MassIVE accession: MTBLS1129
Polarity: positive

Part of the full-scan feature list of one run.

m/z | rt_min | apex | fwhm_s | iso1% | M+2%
705.234 | 4.14 | 3.4e4 | 2 | - | -
592.196 | 4.14 | 3.3e4 | 1 | - | -
589.691 | 4.14 | 3.2e4 | 2 | 102 | -
883.775 | 4.14 | 3.0e4 | 2 | - | -
702.611 | 4.14 | 3.0e4 | 2 | - | -
590.550 | 4.14 | 2.9e4 | 2 | 117 | -
599.345 | 4.14 | 2.6e4 | 2 | - | -
589.023 | 4.14 | 2.6e4 | 1 | - | -
516.314 | 4.14 | 1.7e4 | 1 | - | -
717.852 | 4.14 | 4.6e4 | 2 | - | -
719.241 | 4.14 | 4.2e4 | 2 | - | -
710.433 | 4.14 | 4.1e4 | 2 | - | -
717.250 | 4.14 | 4.1e4 | 2 | - | -
593.372 | 4.14 | 4.0e4 | 2 | - | -
893.293 | 4.14 | 3.9e4 | 2 | 135 | -
604.700 | 4.14 | 3.6e4 | 2 | 106 | -
592.359 | 4.14 | 3.2e4 | 2 | - | -
604.349 | 4.14 | 2.9e4 | 1 | 88 | -
719.841 | 4.14 | 2.9e4 | 1 | - | -
711.414 | 4.14 | 2.8e4 | 2 | - | -
723.438 | 4.14 | 2.8e4 | 5 | - | -
895.034 | 4.14 | 2.6e4 | 1 | - | -
596.686 | 4.14 | 2.4e4 | 1 | - | -
593.187 | 4.14 | 2.4e4 | 1 | - | -
720.619 | 4.14 | 2.3e4 | 1 | - | -
720.416 | 4.14 | 1.9e4 | 1 | - | -
603.849 | 4.14 | 1.9e4 | 1 | - | -
904.550 | 4.15 | 4.7e4 | 2 | 70 | -
598.052 | 4.15 | 4.4e4 | 2 | 58 | -
726.656 | 4.15 | 4.2e4 | 2 | - | -
728.043 | 4.15 | 3.8e4 | 1 | - | -
903.810 | 4.15 | 3.3e4 | 2 | - | -
718.049 | 4.15 | 2.7e4 | 1 | - | -
606.851 | 4.15 | 2.7e4 | 2 | - | -
599.869 | 4.15 | 2.6e4 | 2 | - | -
621.358 | 4.15 | 2.4e4 | 2 | - | -
606.704 | 4.15 | 2.3e4 | 1 | - | -
177.113 | 4.15 | 2.0e4 | 6 | - | -
133.085 | 4.15 | 1.5e4 | 5 | - | -
914.320 | 4.15 | 4.5e4 | 2 | 74 | -
606.039 | 4.15 | 4.5e4 | 2 | - | -
915.559 | 4.15 | 4.4e4 | 2 | 72 | -
616.062 | 4.15 | 4.4e4 | 2 | - | -
914.564 | 4.15 | 4.2e4 | 2 | - | -
735.463 | 4.15 | 4.1e4 | 2 | - | -
726.056 | 4.15 | 3.5e4 | 2 | - | -
614.199 | 4.15 | 2.9e4 | 1 | - | -
915.307 | 4.15 | 2.9e4 | 2 | 149 | -
531.612 | 4.15 | 2.9e4 | 2 | - | -
618.358 | 4.15 | 2.5e4 | 2 | - | -
612.353 | 4.15 | 2.1e4 | 1 | - | -
726.858 | 4.15 | 2.0e4 | 1 | - | -
721.421 | 4.15 | 2.0e4 | 1 | - | -
243.152 | 4.15 | 2.0e4 | 7 | - | -
731.426 | 4.15 | 2.0e4 | 1 | - | -
729.423 | 4.15 | 2.0e4 | 1 | - | -
925.321 | 4.16 | 4.2e4 | 2 | 72 | -
926.560 | 4.16 | 4.1e4 | 2 | 63 | -
611.705 | 4.16 | 4.0e4 | 2 | 69 | -
626.714 | 4.16 | 3.1e4 | 1 | 98 | -
926.311 | 4.16 | 2.7e4 | 1 | 152 | -
534.763 | 4.16 | 2.5e4 | 1 | - | -
619.706 | 4.16 | 2.4e4 | 2 | - | -
537.337 | 4.16 | 2.3e4 | 1 | - | -
740.456 | 4.16 | 2.3e4 | 2 | - | -
619.860 | 4.16 | 2.3e4 | 1 | - | -
221.138 | 4.16 | 2.2e4 | 8 | - | -
532.466 | 4.16 | 2.1e4 | 1 | - | -
754.858 | 4.16 | 4.5e4 | 2 | - | -
936.581 | 4.16 | 4.2e4 | 2 | - | -
925.571 | 4.16 | 4.2e4 | 2 | - | -
745.260 | 4.16 | 4.1e4 | 2 | - | -
634.894 | 4.16 | 4.1e4 | 1 | 95 | -
544.194 | 4.16 | 4.1e4 | 2 | - | -
627.570 | 4.16 | 4.0e4 | 1 | - | -
744.267 | 4.16 | 3.7e4 | 2 | - | -
621.709 | 4.16 | 3.7e4 | 2 | - | -
753.071 | 4.16 | 3.6e4 | 2 | - | -
754.065 | 4.16 | 3.6e4 | 2 | - | -
754.657 | 4.16 | 3.6e4 | 2 | - | -
538.610 | 4.16 | 3.6e4 | 1 | - | -
948.820 | 4.16 | 3.6e4 | 2 | - | -
937.568 | 4.16 | 3.5e4 | 2 | 59 | -
625.710 | 4.16 | 3.3e4 | 2 | - | -
543.480 | 4.16 | 3.1e4 | 2 | - | -
543.770 | 4.16 | 3.0e4 | 2 | - | -
537.903 | 4.16 | 2.9e4 | 2 | - | -
745.654 | 4.16 | 2.8e4 | 1 | - | -
632.877 | 4.16 | 2.8e4 | 2 | - | -
541.761 | 4.16 | 2.5e4 | 1 | - | -
538.329 | 4.16 | 2.4e4 | 5 | - | -
628.049 | 4.16 | 2.4e4 | 2 | 104 | -
627.863 | 4.16 | 2.3e4 | 2 | - | -
745.455 | 4.16 | 2.3e4 | 2 | - | -
628.863 | 4.16 | 2.3e4 | 1 | - | -
634.721 | 4.17 | 4.7e4 | 2 | 57 | -
632.714 | 4.17 | 4.4e4 | 2 | - | -
549.922 | 4.17 | 4.4e4 | 2 | - | -
630.072 | 4.17 | 4.4e4 | 2 | 153 | -
550.476 | 4.17 | 4.4e4 | 2 | - | -
549.775 | 4.17 | 4.3e4 | 2 | - | -
635.721 | 4.17 | 4.3e4 | 2 | 48 | -
639.559 | 4.17 | 4.2e4 | 2 | - | -
761.479 | 4.17 | 4.2e4 | 2 | - | -
550.623 | 4.17 | 4.2e4 | 2 | - | -
936.326 | 4.17 | 4.0e4 | 2 | 69 | -
763.462 | 4.17 | 3.8e4 | 2 | - | -
948.576 | 4.17 | 3.6e4 | 2 | 65 | -
947.338 | 4.17 | 3.5e4 | 2 | 78 | -
543.627 | 4.17 | 3.5e4 | 2 | - | -
642.230 | 4.17 | 3.4e4 | 2 | - | -
629.220 | 4.17 | 3.1e4 | 2 | - | -
544.331 | 4.17 | 3.1e4 | 2 | - | -
544.900 | 4.17 | 3.0e4 | 1 | - | -
544.048 | 4.17 | 2.6e4 | 1 | - | -
635.077 | 4.17 | 2.6e4 | 1 | - | -
636.367 | 4.17 | 2.4e4 | 2 | - | -
761.277 | 4.17 | 2.3e4 | 1 | - | -
544.755 | 4.17 | 2.2e4 | 2 | - | -
641.228 | 4.17 | 2.1e4 | 2 | - | -
549.072 | 4.17 | 2.0e4 | 1 | - | -
547.625 | 4.17 | 2.0e4 | 1 | - | -
554.471 | 4.17 | 1.9e4 | 2 | - | -
642.370 | 4.17 | 1.7e4 | 1 | - | -
755.443 | 4.17 | 1.6e4 | 1 | - | -
255.945 | 4.17 | 1.5e4 | 8 | - | -
771.475 | 4.17 | 4.7e4 | 2 | - | -
637.905 | 4.17 | 4.1e4 | 2 | - | -
556.206 | 4.17 | 4.0e4 | 2 | - | -
761.677 | 4.17 | 4.0e4 | 2 | - | -
770.282 | 4.17 | 3.8e4 | 2 | - | -
556.062 | 4.17 | 3.7e4 | 2 | - | -
762.274 | 4.17 | 3.6e4 | 2 | - | -
646.396 | 4.17 | 3.6e4 | 2 | 170 | -
959.585 | 4.17 | 3.5e4 | 2 | - | -
556.624 | 4.17 | 3.5e4 | 2 | - | -
550.770 | 4.17 | 3.4e4 | 2 | - | -
553.777 | 4.17 | 3.4e4 | 2 | - | -
557.057 | 4.17 | 3.2e4 | 2 | - | -
553.626 | 4.17 | 3.1e4 | 2 | - | -
958.341 | 4.17 | 3.0e4 | 2 | 95 | -
761.879 | 4.17 | 2.9e4 | 2 | - | -
635.555 | 4.17 | 2.9e4 | 2 | - | -
637.400 | 4.17 | 2.8e4 | 2 | - | -
556.346 | 4.17 | 2.8e4 | 1 | - | -
642.723 | 4.17 | 2.7e4 | 2 | 98 | -
771.078 | 4.17 | 2.6e4 | 2 | - | -
647.378 | 4.17 | 2.6e4 | 2 | - | -
648.377 | 4.17 | 2.1e4 | 2 | - | -
959.331 | 4.17 | 1.9e4 | 2 | 150 | -
767.471 | 4.17 | 1.8e4 | 7 | - | -
649.878 | 4.17 | 1.7e4 | 1 | - | -
657.236 | 4.17 | 1.6e4 | 2 | 138 | -
556.921 | 4.18 | 4.4e4 | 2 | - | -
770.481 | 4.18 | 4.0e4 | 2 | - | -
562.635 | 4.18 | 3.9e4 | 2 | - | -
780.278 | 4.18 | 3.9e4 | 2 | - | -
652.083 | 4.18 | 3.8e4 | 2 | 123 | -
780.083 | 4.18 | 3.7e4 | 2 | - | -
652.740 | 4.18 | 3.5e4 | 2 | - | -
569.489 | 4.18 | 3.5e4 | 3 | - | -
562.916 | 4.18 | 3.4e4 | 2 | - | -
958.593 | 4.18 | 3.4e4 | 2 | - | -
563.770 | 4.18 | 3.4e4 | 2 | - | -
779.087 | 4.18 | 3.3e4 | 2 | - | -
780.476 | 4.18 | 3.1e4 | 2 | - | -
779.287 | 4.18 | 3.1e4 | 2 | - | -
642.078 | 4.18 | 3.1e4 | 2 | - | -
555.927 | 4.18 | 3.1e4 | 1 | - | -
653.582 | 4.18 | 3.1e4 | 2 | - | -
771.671 | 4.18 | 3.0e4 | 2 | - | -
649.583 | 4.18 | 3.0e4 | 2 | - | -
969.346 | 4.18 | 2.9e4 | 2 | 75 | -
561.788 | 4.18 | 2.9e4 | 1 | - | -
781.071 | 4.18 | 2.9e4 | 2 | - | -
563.625 | 4.18 | 2.8e4 | 2 | - | -
970.587 | 4.18 | 2.8e4 | 2 | 65 | -
566.348 | 4.18 | 2.8e4 | 2 | - | -
557.482 | 4.18 | 2.8e4 | 2 | - | -
969.598 | 4.18 | 2.7e4 | 2 | - | -
647.555 | 4.18 | 2.7e4 | 2 | - | -
970.837 | 4.18 | 2.6e4 | 2 | - | -
560.631 | 4.18 | 2.6e4 | 2 | - | -
561.934 | 4.18 | 2.5e4 | 2 | - | -
649.228 | 4.18 | 2.4e4 | 2 | - | -
650.377 | 4.18 | 2.4e4 | 2 | - | -
779.488 | 4.18 | 2.4e4 | 2 | - | -
657.381 | 4.18 | 2.3e4 | 2 | - | -
565.782 | 4.18 | 2.1e4 | 1 | - | -
658.734 | 4.18 | 2.0e4 | 2 | - | -
558.323 | 4.18 | 2.0e4 | 1 | - | -
658.383 | 4.18 | 1.7e4 | 2 | - | -
560.471 | 4.18 | 1.6e4 | 2 | - | -
653.900 | 4.18 | 4.6e4 | 2 | 97 | -
659.586 | 4.18 | 4.5e4 | 2 | 63 | -
562.495 | 4.18 | 4.4e4 | 2 | - | -
563.061 | 4.18 | 4.4e4 | 2 | - | -
653.735 | 4.18 | 4.3e4 | 2 | 106 | -
568.932 | 4.18 | 3.9e4 | 2 | - | -
569.637 | 4.18 | 3.8e4 | 2 | - | -
788.884 | 4.18 | 3.7e4 | 2 | 66 | -
789.085 | 4.18 | 3.4e4 | 2 | - | -
654.729 | 4.18 | 3.1e4 | 2 | 62 | -
563.343 | 4.18 | 3.1e4 | 2 | - | -
649.733 | 4.18 | 3.1e4 | 2 | 92 | -
575.492 | 4.18 | 3.0e4 | 2 | - | -
562.207 | 4.18 | 3.0e4 | 1 | - | -
796.900 | 4.18 | 3.0e4 | 2 | - | -
563.917 | 4.18 | 2.9e4 | 1 | - | -
980.606 | 4.18 | 2.9e4 | 2 | - | -
787.892 | 4.18 | 2.9e4 | 2 | - | -
569.209 | 4.18 | 2.8e4 | 2 | - | -
789.284 | 4.18 | 2.8e4 | 2 | - | -
567.935 | 4.18 | 2.8e4 | 2 | - | -
559.917 | 4.18 | 2.7e4 | 2 | - | -
568.084 | 4.18 | 2.6e4 | 2 | - | -
562.780 | 4.18 | 2.6e4 | 2 | - | -
576.482 | 4.18 | 2.4e4 | 2 | - | -
781.271 | 4.18 | 2.3e4 | 2 | - | -
991.363 | 4.18 | 2.3e4 | 2 | 74 | -
790.077 | 4.18 | 2.3e4 | 2 | - | -
981.847 | 4.18 | 2.3e4 | 2 | - | -
566.203 | 4.18 | 2.3e4 | 2 | - | -
991.609 | 4.18 | 2.2e4 | 2 | - | -
788.293 | 4.18 | 2.2e4 | 2 | - | -
651.227 | 4.18 | 2.1e4 | 2 | - | -
660.909 | 4.18 | 2.1e4 | 1 | - | -
664.250 | 4.18 | 2.0e4 | 2 | - | -
569.920 | 4.18 | 2.0e4 | 2 | - | -
980.854 | 4.18 | 1.9e4 | 1 | - | -
565.930 | 4.18 | 1.7e4 | 1 | - | -
665.242 | 4.18 | 1.7e4 | 2 | 86 | -
568.230 | 4.18 | 1.6e4 | 2 | - | -
663.238 | 4.18 | 1.5e4 | 2 | - | -
574.367 | 4.18 | 1.4e4 | 1 | - | -
667.091 | 4.19 | 4.6e4 | 2 | - | -
575.786 | 4.19 | 4.6e4 | 2 | - | -
668.741 | 4.19 | 4.2e4 | 2 | 33 | -
581.364 | 4.19 | 3.9e4 | 2 | - | -
788.099 | 4.19 | 3.3e4 | 2 | - | -
674.255 | 4.19 | 3.2e4 | 2 | 50 | -
797.892 | 4.19 | 3.0e4 | 2 | - | -
797.689 | 4.19 | 3.0e4 | 2 | - | -
666.922 | 4.19 | 2.9e4 | 2 | 102 | -
570.056 | 4.19 | 2.9e4 | 2 | - | -
568.494 | 4.19 | 2.8e4 | 2 | - | -
572.500 | 4.19 | 2.8e4 | 1 | - | -
674.426 | 4.19 | 2.6e4 | 2 | 62 | -
798.087 | 4.19 | 2.5e4 | 2 | - | -
576.631 | 4.19 | 2.5e4 | 2 | - | -
796.692 | 4.19 | 2.5e4 | 2 | - | -
571.938 | 4.19 | 2.4e4 | 1 | - | -
661.574 | 4.19 | 2.3e4 | 2 | - | -
572.784 | 4.19 | 2.3e4 | 2 | - | -
576.351 | 4.19 | 2.3e4 | 2 | - | -
579.485 | 4.19 | 2.3e4 | 1 | - | -
992.601 | 4.19 | 2.3e4 | 2 | - | -
797.492 | 4.19 | 2.2e4 | 2 | - | -
571.785 | 4.19 | 2.2e4 | 2 | - | -
666.751 | 4.19 | 2.1e4 | 2 | - | -
578.924 | 4.19 | 2.1e4 | 2 | - | -
992.852 | 4.19 | 2.1e4 | 1 | - | -
797.096 | 4.19 | 2.1e4 | 2 | - | -
570.202 | 4.19 | 2.0e4 | 2 | - | -
662.064 | 4.19 | 1.9e4 | 2 | - | -
578.632 | 4.19 | 1.9e4 | 2 | - | -
657.087 | 4.19 | 1.8e4 | 2 | - | -
585.485 | 4.19 | 1.5e4 | 1 | - | -
662.385 | 4.19 | 1.5e4 | 1 | - | -
581.928 | 4.19 | 4.4e4 | 2 | - | -
675.084 | 4.19 | 4.1e4 | 2 | 72 | -
575.072 | 4.19 | 3.9e4 | 3 | - | -
581.220 | 4.19 | 3.8e4 | 2 | - | -
587.798 | 4.19 | 3.8e4 | 2 | - | -
582.071 | 4.19 | 3.7e4 | 2 | - | -
668.572 | 4.19 | 3.6e4 | 2 | 64 | -
581.789 | 4.19 | 3.4e4 | 2 | - | -
588.361 | 4.19 | 3.3e4 | 2 | - | -
588.219 | 4.19 | 3.3e4 | 2 | - | -
806.691 | 4.19 | 3.0e4 | 2 | - | -
683.249 | 4.19 | 3.0e4 | 2 | - | -
575.924 | 4.19 | 2.9e4 | 2 | - | -
675.914 | 4.19 | 2.9e4 | 2 | - | -
806.495 | 4.19 | 2.8e4 | 2 | - | -
582.214 | 4.19 | 2.8e4 | 2 | - | -
588.505 | 4.19 | 2.7e4 | 2 | - | -
586.945 | 4.19 | 2.7e4 | 2 | - | -
581.088 | 4.19 | 2.7e4 | 2 | - | -
582.639 | 4.19 | 2.6e4 | 2 | - | -
674.598 | 4.19 | 2.6e4 | 2 | 94 | -
681.764 | 4.19 | 2.4e4 | 2 | 65 | -
580.657 | 4.19 | 2.4e4 | 2 | - | -
574.235 | 4.19 | 2.3e4 | 2 | - | -
580.796 | 4.19 | 2.2e4 | 2 | - | -
588.643 | 4.19 | 2.2e4 | 2 | - | -
805.703 | 4.19 | 2.0e4 | 2 | - | -
675.598 | 4.19 | 1.9e4 | 2 | - | -
806.893 | 4.19 | 1.9e4 | 2 | - | -
672.247 | 4.19 | 1.8e4 | 2 | - | -
805.908 | 4.19 | 1.7e4 | 2 | - | -
678.756 | 4.19 | 1.7e4 | 2 | - | -
815.702 | 4.19 | 1.7e4 | 2 | - | -
585.072 | 4.19 | 1.6e4 | 2 | - | -
664.738 | 4.19 | 1.6e4 | 2 | 125 | -
576.205 | 4.19 | 1.6e4 | 2 | - | -
678.916 | 4.19 | 1.4e4 | 2 | - | -
667.418 | 4.19 | 1.4e4 | 2 | - | -
593.801 | 4.20 | 4.3e4 | 2 | - | -
587.511 | 4.20 | 4.3e4 | 2 | - | -
587.653 | 4.20 | 4.2e4 | 2 | - | -
593.951 | 4.20 | 4.0e4 | 3 | 42 | -
682.422 | 4.20 | 3.6e4 | 2 | 95 | -
682.590 | 4.20 | 3.3e4 | 2 | - | -
594.799 | 4.20 | 3.2e4 | 2 | - | -
586.801 | 4.20 | 3.1e4 | 2 | - | -
689.925 | 4.20 | 3.0e4 | 2 | 46 | -
594.082 | 4.20 | 2.9e4 | 2 | - | -
581.505 | 4.20 | 2.7e4 | 2 | - | -
681.602 | 4.20 | 2.7e4 | 2 | 58 | -
683.418 | 4.20 | 2.5e4 | 2 | - | -
588.074 | 4.20 | 2.5e4 | 2 | - | -
587.094 | 4.20 | 2.4e4 | 2 | - | -
690.756 | 4.20 | 2.4e4 | 2 | - | -
587.946 | 4.20 | 2.4e4 | 2 | - | -
593.099 | 4.20 | 2.3e4 | 2 | - | -
815.296 | 4.20 | 2.1e4 | 2 | - | -
814.502 | 4.20 | 2.0e4 | 2 | - | -
591.644 | 4.20 | 2.0e4 | 2 | - | -
815.501 | 4.20 | 1.8e4 | 2 | - | -
587.370 | 4.20 | 1.8e4 | 1 | - | -
683.583 | 4.20 | 1.7e4 | 2 | - | -
599.520 | 4.20 | 1.7e4 | 2 | - | -
594.221 | 4.20 | 1.7e4 | 2 | - | -
824.301 | 4.20 | 1.7e4 | 2 | - | -
823.313 | 4.20 | 1.5e4 | 2 | - | -
824.503 | 4.20 | 1.5e4 | 2 | - | -
686.259 | 4.20 | 1.4e4 | 1 | - | -
681.927 | 4.20 | 1.4e4 | 2 | - | -
592.949 | 4.20 | 1.4e4 | 2 | - | -
814.708 | 4.20 | 1.3e4 | 2 | - | -
815.101 | 4.20 | 1.3e4 | 2 | - | -
688.766 | 4.20 | 1.3e4 | 2 | 187 | -
604.349 | 4.20 | 1.2e4 | 3 | - | -
600.803 | 4.20 | 3.4e4 | 2 | - | -
594.652 | 4.20 | 3.2e4 | 2 | - | -
689.760 | 4.20 | 2.9e4 | 2 | 66 | -
600.231 | 4.20 | 2.8e4 | 2 | - | -
697.266 | 4.20 | 2.8e4 | 2 | 54 | -
593.660 | 4.20 | 2.6e4 | 2 | - | -
595.217 | 4.20 | 2.3e4 | 2 | - | -
601.083 | 4.20 | 2.0e4 | 2 | - | -
600.652 | 4.20 | 2.0e4 | 2 | - | -
601.500 | 4.20 | 1.9e4 | 2 | - | -
597.649 | 4.20 | 1.8e4 | 2 | - | -
688.930 | 4.20 | 1.7e4 | 2 | 133 | -
824.106 | 4.20 | 1.7e4 | 2 | - | -
696.610 | 4.20 | 1.7e4 | 2 | - | -
833.113 | 4.20 | 1.7e4 | 1 | - | -
697.920 | 4.20 | 1.5e4 | 2 | 92 | -
690.262 | 4.20 | 1.4e4 | 2 | 162 | -
598.497 | 4.20 | 1.3e4 | 2 | - | -
599.807 | 4.20 | 1.3e4 | 2 | - | -
832.117 | 4.20 | 1.3e4 | 2 | - | -
825.093 | 4.20 | 1.2e4 | 2 | - | -
606.524 | 4.21 | 3.0e4 | 2 | - | -
606.383 | 4.21 | 2.7e4 | 2 | - | -
599.950 | 4.21 | 2.6e4 | 2 | - | -
607.087 | 4.21 | 2.5e4 | 2 | - | -
697.098 | 4.21 | 2.4e4 | 2 | 76 | -
607.229 | 4.21 | 2.3e4 | 2 | - | -
607.371 | 4.21 | 2.0e4 | 2 | - | -
613.375 | 4.21 | 1.9e4 | 2 | - | -
613.518 | 4.21 | 1.9e4 | 2 | - | -
605.959 | 4.21 | 1.7e4 | 2 | - | -
696.438 | 4.21 | 1.7e4 | 2 | - | -
704.439 | 4.21 | 1.7e4 | 2 | 91 | -
599.666 | 4.21 | 1.7e4 | 2 | - | -
704.272 | 4.21 | 1.6e4 | 2 | 128 | -
705.431 | 4.21 | 1.6e4 | 2 | - | -
607.804 | 4.21 | 1.6e4 | 2 | - | -
703.614 | 4.21 | 1.5e4 | 1 | 82 | -
705.263 | 4.21 | 1.5e4 | 2 | - | -
832.912 | 4.21 | 1.5e4 | 1 | - | -
599.379 | 4.21 | 1.4e4 | 2 | - | -
696.931 | 4.21 | 1.3e4 | 2 | 136 | -
610.652 | 4.21 | 1.2e4 | 1 | - | -
712.764 | 4.21 | 1.2e4 | 2 | - | -
604.652 | 4.21 | 1.1e4 | 2 | - | -
604.500 | 4.21 | 1.0e4 | 2 | - | -
610.501 | 4.21 | 1.0e4 | 2 | - | -
608.500 | 4.21 | 8.9e3 | 1 | - | -
841.117 | 4.21 | 8.7e3 | 2 | - | -
700.760 | 4.21 | 8.1e3 | 2 | - | -
612.809 | 4.21 | 3.0e4 | 2 | 35 | -
612.668 | 4.21 | 2.4e4 | 2 | - | -
606.666 | 4.21 | 2.3e4 | 2 | - | -
619.666 | 4.21 | 2.0e4 | 2 | - | -
618.963 | 4.21 | 2.0e4 | 2 | - | -
613.662 | 4.21 | 1.9e4 | 2 | - | -
612.961 | 4.21 | 1.9e4 | 2 | - | -
